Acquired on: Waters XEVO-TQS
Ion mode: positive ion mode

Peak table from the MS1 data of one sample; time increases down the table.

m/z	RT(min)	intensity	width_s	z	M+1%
405.805	8.69	2.3e6	14	-	-
406.060	8.69	2.1e6	12	-	-
405.548	8.71	2.2e6	8	-	-
151.000	8.71	1.9e6	9	-	-
152.472	8.72	3.3e6	25	-	-
142.807	8.72	2.6e6	81	-	-
84.243	8.72	2.3e6	18	-	-
83.539	8.72	2.3e6	33	-	-
406.253	8.72	2.2e6	12	-	-
95.572	8.72	2.0e6	32	-	-
109.205	8.74	3.1e6	60	-	-
97.812	8.74	2.1e6	14	-	-
165.145	8.74	2.1e6	16	-	-
219.102	8.74	2.1e6	7	-	-
109.269	8.76	2.8e6	11	-	-
164.825	8.76	2.5e6	14	-	-
123.926	8.76	2.1e6	10	-	-
116.629	8.79	3.9e6	15	-	-
122.518	8.81	2.1e6	9	-	-
142.615	8.82	3.1e6	28	-	-
108.821	8.84	3.8e6	47	-	-
116.949	8.84	3.6e6	18	-	-
83.603	8.84	2.0e6	21	-	-
108.885	8.86	4.1e6	40	-	-
109.077	8.86	3.2e6	82	-	-
164.633	8.86	2.7e6	47	-	-
152.024	8.87	5.2e6	31	-	-
151.832	8.87	4.1e6	50	-	-
109.141	8.87	3.9e6	23	-	-
151.896	8.89	5.1e6	28	-	-
123.798	8.89	3.5e6	5	-	-
152.088	8.91	5.5e6	19	-	-
151.576	8.91	4.4e6	35	-	-
152.152	8.91	4.3e6	10	-	-
152.344	8.91	2.4e6	23	-	-
152.408	8.91	2.2e6	22	-	-
109.333	8.91	2.2e6	57	-	-
55.568	8.91	2.0e6	55	-	-
152.216	8.92	5.3e6	22	-	-
151.448	8.92	3.1e6	34	-	-
181.275	8.92	2.4e6	28	-	-
279.522	8.92	2.2e6	38	-	-
151.960	8.94	6.0e6	29	-	-
69.586	8.94	2.5e6	23	-	-
137.367	8.94	2.2e6	21	-	-
175.258	8.94	2.0e6	6	-	-
151.768	8.96	4.3e6	37	-	-
151.512	8.96	3.7e6	26	-	-
94.932	8.96	2.2e6	35	-	-
148.952	8.96	2.2e6	29	-	-
151.640	8.97	4.3e6	27	-	-
56.849	8.97	2.0e6	13	-	-
83.219	8.97	2.0e6	11	-	-
218.717	8.97	2.0e6	6	-	-
174.874	8.99	2.2e6	25	-	-
70.098	8.99	2.0e6	16	-	-
108.629	9.02	2.6e6	25	-	-
154.712	9.02	2.2e6	14	-	-
123.670	9.04	2.6e6	6	-	-
136.279	9.06	3.7e6	5	-	-
152.280	9.06	3.5e6	19	-	-
95.700	9.06	2.2e6	7	-	-
151.704	9.07	4.3e6	32	-	-
124.118	9.07	3.0e6	54	-	-
182.299	9.07	2.6e6	7	-	-
280.098	9.07	2.5e6	36	-	-
218.974	9.07	2.5e6	10	-	-
142.935	9.07	2.5e6	27	-	-
82.963	9.07	2.3e6	25	-	-
347.624	9.09	3.0e6	28	-	-
347.432	9.09	2.2e6	17	-	-
135.767	9.12	6.8e6	8	-	-
135.895	9.12	4.8e6	25	-	-
347.752	9.12	4.1e6	13	-	-
137.175	9.12	4.0e6	7	-	-
136.215	9.12	3.4e6	21	-	-
405.676	9.12	3.0e6	12	-	-
406.125	9.12	3.0e6	10	-	-
347.880	9.12	2.7e6	28	-	-
84.179	9.12	2.7e6	23	-	-
405.868	9.12	2.5e6	13	-	-
136.343	9.12	2.4e6	19	-	-
135.831	9.14	5.8e6	25	-	-
405.805	9.14	2.9e6	14	-	-
405.740	9.14	2.7e6	14	-	-
123.350	9.14	2.4e6	22	-	-
280.162	9.14	2.2e6	24	-	-
150.552	9.14	2.0e6	9	-	-
406.381	9.14	2.0e6	11	-	-
347.816	9.16	3.4e6	23	-	-
95.636	9.16	2.4e6	25	-	-
148.632	9.16	2.1e6	56	-	-
135.959	9.17	4.5e6	13	-	-
135.639	9.17	4.0e6	20	-	-
135.575	9.17	3.6e6	22	-	-
405.997	9.17	3.3e6	13	-	-
348.072	9.17	3.2e6	15	-	-
347.496	9.17	3.0e6	23	-	-
348.008	9.17	3.0e6	25	-	-
348.264	9.17	2.2e6	10	-	-
